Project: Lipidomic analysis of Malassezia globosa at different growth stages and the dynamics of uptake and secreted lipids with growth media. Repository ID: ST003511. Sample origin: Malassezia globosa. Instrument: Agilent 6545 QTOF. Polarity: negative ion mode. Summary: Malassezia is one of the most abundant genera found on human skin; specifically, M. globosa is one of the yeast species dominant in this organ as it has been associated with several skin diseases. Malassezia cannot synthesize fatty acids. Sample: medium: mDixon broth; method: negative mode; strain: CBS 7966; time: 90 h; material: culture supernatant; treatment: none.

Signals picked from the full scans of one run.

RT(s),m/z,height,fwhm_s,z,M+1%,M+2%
396,784.548,1.1e3,3,-,-,-
396,402.272,1.1e3,3,-,-,-
397,475.272,2.6e3,3,-,-,-
397,485.329,2.3e3,4,1,41,34
397,132.923,1.9e3,5,-,-,-
397,375.277,1.9e3,3,-,-,-
397,484.333,1.8e3,4,-,-,-
397,811.540,1.7e3,3,1,47,36
397,755.551,1.7e3,2,1,47,28
397,486.293,1.7e3,2,-,-,-
397,421.228,1.7e3,5,-,-,-
397,139.007,1.6e3,5,-,-,-
397,499.275,1.5e3,4,-,-,-
397,531.298,1.3e3,3,1,48,-
397,403.269,3.0e3,3,1,28,-
397,543.281,2.2e3,3,1,35,-
397,427.290,2.0e3,3,-,-,-
397,487.282,1.8e3,4,-,-,-
397,503.283,1.6e3,3,1,40,-
397,809.544,1.6e3,2,-,-,-
397,781.556,1.5e3,2,-,-,-
397,501.292,1.4e3,2,-,-,-
397,265.149,1.4e3,6,-,-,-
397,417.266,1.4e3,3,-,-,-
397,107.025,1.3e3,3,-,-,-
397,754.552,1.3e3,2,-,-,-
397,827.537,1.2e3,3,1,54,-
397,449.285,1.1e3,3,-,-,-
397,486.277,1.1e3,3,-,-,-
397,437.312,1.1e3,5,-,-,-
397,826.538,1.0e3,3,-,-,-
397,514.272,2.7e3,4,-,-,-
397,414.273,2.6e3,3,-,-,-
397,783.547,2.5e3,3,-,-,-
397,409.280,2.4e3,5,1,28,-
397,782.552,1.6e3,3,-,-,-
397,810.544,1.5e3,3,-,-,-
397,488.288,1.3e3,3,-,-,-
397,738.540,1.1e3,3,-,-,-
397,459.278,1.1e3,3,-,-,-
